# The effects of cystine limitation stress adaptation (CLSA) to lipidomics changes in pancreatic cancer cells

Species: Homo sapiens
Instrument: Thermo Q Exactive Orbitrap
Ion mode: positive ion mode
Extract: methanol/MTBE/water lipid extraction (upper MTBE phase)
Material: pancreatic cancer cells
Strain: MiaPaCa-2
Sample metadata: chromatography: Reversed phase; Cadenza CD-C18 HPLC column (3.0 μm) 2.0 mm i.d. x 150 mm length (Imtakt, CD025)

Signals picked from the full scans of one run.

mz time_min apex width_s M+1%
510.291 11.94 6.6e5 35 -
415.194 11.94 6.4e5 17 -
508.276 11.94 6.0e5 32 -
339.142 11.94 5.9e5 22 -
402.358 11.94 5.6e5 19 -
422.238 11.94 5.5e5 20 -
454.265 11.94 5.3e5 30 -
213.112 11.94 5.2e5 48 -
306.155 11.94 5.1e5 83 -
471.220 11.94 5.0e5 15 -
506.296 11.94 4.7e5 22 -
294.155 11.94 4.5e5 25 -
167.107 11.94 4.5e5 41 -
524.307 11.94 4.5e5 25 -
243.123 11.94 4.2e5 40 -
363.253 11.98 2.5e6 324 -
298.310 11.98 2.3e6 7 -
306.191 11.98 2.3e6 329 -
460.436 11.98 1.6e6 15 33
292.175 11.98 1.1e6 24 -
266.160 11.98 9.9e5 111 -
413.178 11.98 9.4e5 17 -
272.149 11.98 9.0e5 198 -
466.265 11.98 8.1e5 18 -
448.254 11.98 7.7e5 113 -
352.197 11.98 7.0e5 74 -
276.144 11.98 7.0e5 94 -
487.215 11.98 6.9e5 13 -
410.239 11.98 6.9e5 41 -
396.223 11.98 6.9e5 35 -
344.207 11.98 6.8e5 177 -
404.228 11.98 6.1e5 48 -
141.091 11.98 5.1e5 55 -
338.217 11.98 5.1e5 18 -
239.128 11.98 4.9e5 40 -
464.249 11.98 4.9e5 19 -
420.223 11.98 4.5e5 20 -
394.207 11.98 4.4e5 22 -
494.296 12.02 1.0e6 283 -
322.222 12.02 1.0e6 311 -
449.284 12.02 7.9e5 13 -
389.273 12.02 6.8e5 73 -
295.115 12.02 6.4e5 22 -
308.170 12.02 5.6e5 33 -
493.320 12.02 5.0e5 88 -
302.160 12.02 4.8e5 125 -
610.379 12.02 4.4e5 40 -
383.168 12.02 4.4e5 20 -
357.152 12.02 4.3e5 22 -
283.115 12.02 4.3e5 20 -
564.338 12.02 4.2e5 38 -
441.210 12.02 3.8e5 17 -
532.312 12.02 3.7e5 53 -
459.221 12.02 3.4e5 30 -
241.143 12.02 3.3e5 17 -
362.254 12.06 3.4e6 318 -
520.349 12.06 1.5e6 313 -
422.275 12.06 1.2e6 313 -
490.301 12.06 7.6e5 87 -
494.333 12.06 5.1e5 54 -
478.265 12.06 4.5e5 69 -
258.170 12.06 4.4e5 26 -
516.317 12.06 3.6e5 74 -
334.222 12.10 1.8e6 313 -
488.322 12.10 6.8e5 80 -
393.232 12.10 4.6e5 51 -
358.295 12.10 3.3e5 23 -
319.231 12.10 3.3e5 37 -
346.222 12.14 2.2e6 314 -
302.196 12.14 1.2e6 314 -
439.462 12.14 1.1e6 23 29
206.139 12.14 4.0e5 24 -
606.349 12.14 3.6e5 29 -
488.286 12.14 3.5e5 64 -
305.215 12.14 3.3e5 55 -
404.264 12.18 3.3e6 319 24
402.249 12.18 9.7e5 315 -
576.374 12.18 5.9e5 55 -
397.415 12.18 5.9e5 20 -
425.447 12.18 5.8e5 16 -
300.217 12.18 5.7e5 38 -
377.272 12.18 5.0e5 102 -
332.280 12.18 4.3e5 59 -
179.107 12.18 3.6e5 94 -
372.311 12.18 3.4e5 44 -
434.275 12.22 2.4e6 318 -
688.494 12.22 9.5e5 13 -
604.400 12.22 9.5e5 11 -
361.242 12.22 5.8e5 110 -
392.301 12.22 4.9e5 53 -
286.201 12.22 4.7e5 64 -
347.262 12.22 4.5e5 79 -
331.231 12.22 3.9e5 56 -
321.210 12.22 3.6e5 58 -
373.278 12.22 3.5e5 20 -
237.170 12.22 3.4e5 28 -
534.364 12.27 5.6e5 77 -
422.326 12.27 5.0e5 36 -
255.159 12.27 4.9e5 23 -
388.306 12.27 4.7e5 68 -
406.280 12.32 3.9e6 316 -
350.254 12.32 2.0e6 137 20
492.317 12.32 1.7e6 137 -
532.348 12.32 6.3e5 61 -
290.233 12.32 4.6e5 34 -
442.280 12.32 4.3e5 22 -
393.268 12.36 5.4e5 54 -
288.253 12.36 3.3e5 51 -
375.212 12.36 3.3e5 23 -
369.306 12.48 8.2e5 13 -
354.337 12.48 7.8e5 8 -
566.354 12.48 5.7e5 81 -
737.604 12.51 8.1e5 9 -
683.313 12.51 4.9e5 9 -
185.201 12.58 4.0e5 20 -
536.307 12.58 3.9e5 18 -
403.357 12.62 1.3e6 10 -
504.478 12.62 1.1e6 10 -
156.175 12.62 5.4e5 29 -
264.181 12.62 4.7e5 12 -
536.408 12.66 2.6e6 12 32
223.097 12.66 4.5e5 24 -
378.285 12.66 4.1e5 38 -
384.275 12.70 5.2e5 50 -
790.559 12.70 5.2e5 16 -
379.252 12.70 4.8e5 90 -
183.102 12.74 7.1e5 285 -
477.325 12.76 4.8e5 35 -
474.343 12.76 3.4e5 49 -
416.301 12.80 1.1e6 98 -
195.138 12.80 4.4e5 23 -
316.285 12.80 3.8e5 16 -
521.352 12.85 5.0e5 18 -
326.342 12.92 1.7e6 10 -
427.462 12.92 9.3e5 10 -
430.280 12.92 9.2e5 132 -
230.175 12.95 6.7e5 247 -
700.442 12.95 4.5e5 16 -
465.325 12.98 4.2e5 110 -
444.332 12.98 4.1e5 23 -
472.291 12.98 3.9e5 57 -
518.369 12.98 3.6e5 24 -
357.247 12.98 3.5e5 8 -
447.315 13.02 7.7e5 98 -
538.424 13.02 7.5e5 10 -
494.333 13.02 5.5e5 27 -
388.342 13.05 8.7e5 17 -
490.338 13.05 8.2e5 77 -
784.535 13.05 4.4e5 11 -
428.301 13.05 3.9e5 19 -
374.254 13.09 3.3e6 137 -
390.285 13.09 3.0e6 316 -
388.270 13.09 2.5e6 316 -
360.238 13.09 2.4e6 318 -
376.269 13.09 2.2e6 316 -
476.322 13.09 1.7e6 314 -
400.270 13.09 1.4e6 273 -
356.243 13.09 1.2e6 245 -
386.254 13.09 1.1e6 313 -
460.327 13.09 9.8e5 97 32
272.186 13.09 6.5e5 43 -
458.311 13.09 6.5e5 59 -
480.317 13.09 6.5e5 40 -
408.259 13.09 6.0e5 43 -
416.373 13.09 5.3e5 17 -
538.323 13.09 4.7e5 19 -
378.300 13.09 4.6e5 13 -
318.155 13.09 3.8e5 15 -
380.280 13.09 3.8e5 37 -
174.113 13.09 3.7e5 41 -
194.118 13.09 3.5e5 31 -
437.294 13.09 3.4e5 44 -
283.154 13.09 3.3e5 12 -
364.233 13.12 2.2e6 316 -
421.322 13.12 6.7e5 39 -
457.272 13.12 4.5e5 22 -
458.275 13.12 4.4e5 41 -
500.468 13.12 3.8e5 25 -
255.123 13.12 3.6e5 46 -
316.248 13.16 1.0e6 100 -
289.221 13.16 4.9e5 18 -
195.186 13.16 4.9e5 15 -
418.368 13.20 2.0e6 9 -
502.462 13.20 8.3e5 9 -
211.133 13.20 4.8e5 18 -
339.345 13.20 3.4e5 28 -
458.421 13.20 3.3e5 28 -
492.405 13.24 5.9e6 70 35
722.533 13.24 7.1e5 12 -
508.428 13.24 5.4e5 39 -
186.113 13.24 4.3e5 35 -
522.291 13.24 3.4e5 53 -
428.265 13.27 4.3e5 45 -
560.379 13.27 3.7e5 59 -
371.400 13.32 5.9e6 9 20
385.415 13.32 4.2e6 9 -
790.559 13.32 1.4e6 33 -
765.548 13.32 1.0e6 14 -
370.379 13.32 1.0e6 9 -
748.549 13.35 3.3e6 10 40
478.301 13.35 1.4e6 282 -
472.436 13.35 6.2e5 10 -
391.252 13.35 4.9e5 35 -
299.149 13.35 4.7e5 39 -
798.564 13.39 9.2e5 9 -
226.952 13.39 4.4e5 17 -
294.192 13.39 3.8e5 51 -
270.206 13.39 3.6e5 66 -
370.259 13.44 7.4e5 40 -
240.232 13.44 6.5e5 30 -
181.170 13.44 5.8e5 38 -
342.264 13.44 4.8e5 119 -
333.247 13.44 4.3e5 9 -
537.347 13.44 4.2e5 34 -
405.304 13.44 3.3e5 14 -
368.425 13.48 1.5e6 16 30
314.233 13.48 7.9e5 98 -
335.226 13.48 3.4e5 32 -
534.452 13.52 3.2e6 39 -
476.286 13.52 8.5e5 221 -
338.181 13.52 4.3e5 26 -
202.144 13.52 3.9e5 29 -
507.424 13.56 2.6e6 61 -
764.544 13.56 2.5e6 14 -
477.369 13.56 1.9e6 11 24
213.233 13.56 1.3e6 203 -
791.563 13.56 7.1e5 14 -
438.270 13.56 5.0e5 28 -
433.255 13.56 4.4e5 14 -
478.265 13.56 4.4e5 47 -
464.249 13.56 4.3e5 50 -
355.115 13.56 4.2e5 14 -
474.270 13.56 3.8e5 16 -
381.231 13.56 3.8e5 16 -
488.286 13.56 3.5e5 26 -
188.165 13.56 3.5e5 73 -
433.331 13.61 4.6e6 16 31
441.298 13.61 2.2e6 14 38
413.178 13.61 1.2e6 11 -
295.115 13.61 1.1e6 14 -
230.212 13.61 9.9e5 196 -
375.212 13.61 9.7e5 16 -
397.184 13.61 9.2e5 11 -
339.142 13.61 9.1e5 18 -
269.100 13.61 8.3e5 11 -
415.194 13.61 8.3e5 14 -
816.574 13.61 7.7e5 34 -
283.115 13.61 7.1e5 14 -
202.180 13.61 6.9e5 50 -
341.157 13.61 6.3e5 14 -
280.176 13.61 6.1e5 24 -
357.152 13.61 6.1e5 9 -
353.157 13.61 6.1e5 11 -
216.160 13.61 6.1e5 31 -
457.205 13.61 6.0e5 11 -
449.249 13.61 5.6e5 21 -
383.168 13.61 5.5e5 21 -
350.181 13.61 5.4e5 26 -
838.559 13.61 5.2e5 11 -
459.220 13.61 5.0e5 11 -
199.217 13.61 4.9e5 31 -
331.186 13.61 4.7e5 11 -
185.201 13.61 4.6e5 17 -
337.205 13.61 4.2e5 33 -
471.220 13.61 4.2e5 16 -
327.141 13.61 3.5e5 29 -
406.208 13.61 3.4e5 14 -
396.395 13.67 4.3e6 11 -
360.202 13.67 8.4e5 34 -
244.227 13.67 6.8e5 71 -
422.238 13.67 5.1e5 27 -
393.232 13.67 5.0e5 27 -
441.210 13.67 4.9e5 11 -
302.160 13.67 4.9e5 31 -
508.276 13.67 4.9e5 21 -
329.157 13.67 4.6e5 11 -
437.258 13.67 4.5e5 18 -
397.415 13.71 5.4e6 11 27
425.447 13.71 4.9e6 11 -
411.431 13.71 3.8e6 11 -
227.248 13.71 6.1e5 31 -
364.257 13.71 5.9e5 38 -
378.249 13.74 2.2e6 320 -
612.164 13.74 1.1e6 10 -
774.564 13.74 1.0e6 13 60
449.294 13.74 7.8e5 206 -
736.513 13.74 6.3e5 10 -
479.305 13.74 5.3e5 22 -
306.155 13.74 4.8e5 29 -
188.228 13.74 4.2e5 51 -
197.117 13.74 3.5e5 15 -
276.217 13.79 7.5e5 211 -
272.222 13.79 5.4e5 119 -
157.086 13.79 4.8e5 38 -
524.307 13.79 3.6e5 51 -
187.097 13.83 4.4e5 12 -
394.280 13.83 3.9e5 41 -
474.343 13.83 3.6e5 23 -
194.118 13.83 3.5e5 39 -
346.259 13.88 2.2e6 179 -
535.456 13.88 1.5e6 37 21
522.328 13.88 7.4e5 83 -
199.181 13.88 5.1e5 52 -
308.170 13.88 4.6e5 12 -
292.212 13.88 3.8e5 54 -
518.333 13.95 9.1e5 147 -
477.326 13.95 4.7e5 53 -
610.380 13.95 3.8e5 18 -
486.343 13.95 3.6e5 23 -
234.170 13.95 3.6e5 100 -
213.204 13.95 3.3e5 50 -
223.097 14.00 4.2e5 59 -
229.144 14.00 3.3e5 48 -
441.478 14.09 5.2e6 10 37
427.462 14.09 3.3e6 10 -
399.431 14.09 1.4e6 10 -
413.447 14.09 1.3e6 10 -
360.274 14.09 1.0e6 176 -
606.450 14.09 9.0e5 10 -
319.195 14.09 5.6e5 95 -
514.484 14.09 4.9e5 10 -
158.154 14.09 4.4e5 64 -
258.206 14.09 4.1e5 30 -
560.380 14.09 3.7e5 36 -
500.468 14.09 3.6e5 27 -
762.528 14.12 5.7e6 10 42
312.326 14.12 6.3e5 13 -
840.574 14.12 5.4e5 13 -
430.389 14.12 5.1e5 16 -
814.559 14.12 4.7e5 27 -
255.123 14.12 3.6e5 65 -
372.238 14.17 8.5e5 113 -
795.439 14.17 4.5e5 11 -
388.233 14.21 6.4e5 75 -
432.296 14.26 2.6e6 316 -
390.249 14.26 2.5e6 316 -
304.212 14.26 1.6e6 313 -
348.274 14.26 7.3e5 247 -
386.290 14.26 7.0e5 145 -
488.359 14.26 4.4e5 78 -
314.269 14.26 3.9e5 123 -
488.286 14.26 3.5e5 57 -
722.534 14.30 2.6e6 10 -
762.564 14.30 2.0e6 10 47
460.291 14.30 1.1e6 282 23
364.269 14.30 8.9e5 116 -
550.359 14.30 5.9e5 118 -
414.285 14.30 5.9e5 47 -
255.159 14.30 5.6e5 28 -
421.299 14.30 4.7e5 38 -
359.262 14.30 3.7e5 15 -
192.175 14.30 3.4e5 18 -
383.168 14.34 3.4e5 25 -
792.575 14.38 2.2e6 20 45
564.403 14.38 9.9e5 12 -
152.071 14.38 4.6e5 58 -
484.473 14.38 3.5e5 23 -
294.155 14.38 3.3e5 80 -
818.590 14.42 1.5e6 20 64
143.154 14.42 3.7e5 52 -
237.170 14.42 3.5e5 59 -
748.549 14.45 1.8e6 15 41
647.513 14.45 9.9e5 9 -
480.406 14.45 8.8e5 10 -
564.499 14.45 6.8e5 12 -
406.207 14.45 3.6e5 26 -
802.595 14.49 4.0e5 13 -
532.312 14.49 3.5e5 20 -
568.458 14.55 3.8e6 14 38
750.564 14.55 1.2e6 11 -
776.579 14.55 8.7e5 20 -
347.262 14.55 5.5e5 53 -
344.280 14.55 4.4e5 29 -
462.306 14.60 4.4e6 316 -
650.476 14.60 1.3e6 14 -
408.296 14.60 8.7e5 63 -
435.279 14.60 6.6e5 72 -
438.270 14.60 5.6e5 25 -
562.359 14.60 4.9e5 47 -
352.197 14.60 4.4e5 34 -
516.353 14.60 4.2e5 47 -
226.952 14.60 3.8e5 31 -
359.217 14.60 3.7e5 32 -
673.528 14.64 2.3e6 11 -
550.323 14.64 4.6e5 25 -
466.301 14.64 3.6e5 65 -
464.323 14.68 1.5e6 122 -
568.492 14.68 1.0e6 11 -
374.217 14.68 8.6e5 110 -
392.264 14.73 2.6e6 176 19
676.491 14.73 1.2e6 17 33
798.565 14.73 7.7e5 11 -
345.247 14.73 5.5e5 14 -
537.347 14.73 4.6e5 48 -
196.170 14.73 4.3e5 34 -
440.466 14.73 3.9e5 32 -
608.365 14.73 3.6e5 25 -
401.273 14.73 3.5e5 58 -
286.238 14.73 3.4e5 106 -
158.190 14.78 5.4e6 326 -
